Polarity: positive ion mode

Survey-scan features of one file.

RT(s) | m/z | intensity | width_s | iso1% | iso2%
939 | 783.577 | 3.8e1 | 10 | - | -
939 | 614.568 | 3.2e1 | 5 | - | -
939 | 494.471 | 2.6e1 | 5 | - | -
940 | 186.980 | 3.4e1 | 10 | - | -
940 | 714.676 | 3.1e1 | 4 | 71 | -
940 | 677.670 | 3.0e1 | 8 | - | -
940 | 584.607 | 2.7e1 | 11 | - | -
940 | 663.656 | 2.5e1 | 3 | - | -
940 | 711.474 | 2.2e1 | 4 | - | -
940 | 545.350 | 6.0e1 | 3 | - | -
941 | 587.370 | 4.3e1 | 4 | - | -
941 | 676.659 | 3.8e1 | 5 | - | -
941 | 678.687 | 3.6e1 | 12 | - | -
941 | 567.446 | 3.3e1 | 4 | - | -
941 | 568.447 | 3.2e1 | 4 | - | -
941 | 656.605 | 3.1e1 | 8 | - | -
941 | 670.621 | 2.6e1 | 8 | - | -
941 | 245.878 | 2.1e1 | 3 | - | -
941 | 552.545 | 7.5e1 | 4 | 48 | -
941 | 566.561 | 7.4e1 | 24 | - | -
941 | 566.440 | 5.5e1 | 4 | - | -
941 | 406.329 | 4.6e1 | 11 | - | -
941 | 498.495 | 3.0e1 | 10 | - | -
941 | 383.278 | 3.0e1 | 9 | - | -
941 | 645.611 | 2.5e1 | 11 | - | -
941 | 547.503 | 2.1e1 | 12 | - | -
942 | 550.529 | 6.3e1 | 4 | - | -
942 | 529.362 | 6.0e1 | 3 | - | -
942 | 574.536 | 4.7e1 | 14 | - | -
942 | 243.884 | 4.6e1 | 20 | - | -
942 | 638.656 | 4.3e1 | 5 | - | -
942 | 182.962 | 3.9e1 | 6 | - | -
942 | 496.491 | 3.1e1 | 6 | - | -
942 | 609.608 | 2.7e1 | 3 | - | -
942 | 536.514 | 5.3e1 | 6 | - | -
942 | 602.556 | 5.0e1 | 10 | - | -
942 | 512.517 | 4.0e1 | 17 | - | -
942 | 534.506 | 3.8e1 | 10 | - | -
942 | 595.595 | 3.8e1 | 10 | - | -
942 | 546.505 | 3.4e1 | 7 | - | -
942 | 642.600 | 3.3e1 | 8 | - | -
942 | 692.698 | 3.2e1 | 10 | - | -
942 | 680.698 | 2.9e1 | 4 | - | -
942 | 541.549 | 2.5e1 | 7 | - | -
943 | 622.628 | 6.4e1 | 15 | - | -
943 | 644.603 | 4.4e1 | 4 | - | -
943 | 633.613 | 3.4e1 | 6 | - | -
943 | 514.532 | 2.6e1 | 7 | - | -
943 | 671.614 | 2.5e1 | 8 | - | -
943 | 551.534 | 4.1e1 | 33 | - | -
943 | 586.537 | 3.1e1 | 4 | - | -
943 | 539.537 | 3.0e1 | 29 | - | -
943 | 223.988 | 2.9e1 | 16 | - | -
943 | 597.619 | 2.5e1 | 6 | - | -
943 | 680.684 | 2.3e1 | 4 | - | -
944 | 540.552 | 5.0e1 | 5 | - | -
944 | 600.546 | 3.9e1 | 5 | - | -
944 | 605.584 | 3.8e1 | 7 | - | -
944 | 471.251 | 3.8e1 | 2 | - | -
944 | 634.628 | 6.2e1 | 4 | 57 | -
944 | 590.565 | 6.0e1 | 22 | - | -
944 | 593.581 | 4.5e1 | 9 | - | -
944 | 510.498 | 4.3e1 | 21 | - | -
944 | 579.563 | 4.2e1 | 24 | - | -
944 | 565.542 | 3.8e1 | 3 | - | -
944 | 568.439 | 3.3e1 | 6 | - | -
944 | 675.658 | 2.8e1 | 7 | - | -
944 | 532.498 | 2.5e1 | 4 | - | -
944 | 482.464 | 2.4e1 | 5 | - | -
945 | 365.266 | 9.2e1 | 6 | - | -
945 | 576.546 | 7.2e1 | 29 | - | -
945 | 664.667 | 5.1e1 | 9 | - | -
945 | 528.544 | 3.1e1 | 5 | - | -
945 | 667.693 | 2.3e1 | 5 | - | -
945 | 618.591 | 6.0e1 | 27 | - | -
945 | 631.594 | 3.6e1 | 8 | - | -
945 | 541.540 | 3.0e1 | 6 | - | -
946 | 594.586 | 7.2e1 | 15 | - | -
946 | 606.592 | 7.2e1 | 20 | - | -
946 | 524.514 | 5.4e1 | 4 | - | -
946 | 338.336 | 4.7e1 | 5 | - | -
946 | 688.663 | 3.5e1 | 6 | - | -
946 | 614.559 | 3.5e1 | 4 | - | -
946 | 684.632 | 2.8e1 | 5 | - | -
946 | 691.688 | 2.6e1 | 5 | - | -
946 | 701.667 | 2.3e1 | 4 | - | -
946 | 354.199 | 8.6e1 | 3 | - | -
946 | 648.637 | 5.7e1 | 12 | - | -
946 | 142.992 | 2.4e1 | 4 | - | -
947 | 814.514 | 6.8e1 | 3 | - | -
947 | 712.461 | 5.4e1 | 3 | - | -
947 | 674.652 | 4.0e1 | 4 | - | -
947 | 356.192 | 3.9e1 | 6 | - | -
947 | 531.270 | 3.5e1 | 4 | - | -
947 | 520.483 | 3.4e1 | 18 | - | -
947 | 733.446 | 3.2e1 | 4 | - | -
947 | 694.706 | 3.2e1 | 5 | - | -
947 | 146.984 | 3.1e1 | 5 | - | -
947 | 529.251 | 3.1e1 | 5 | - | -
947 | 422.182 | 3.0e1 | 3 | - | -
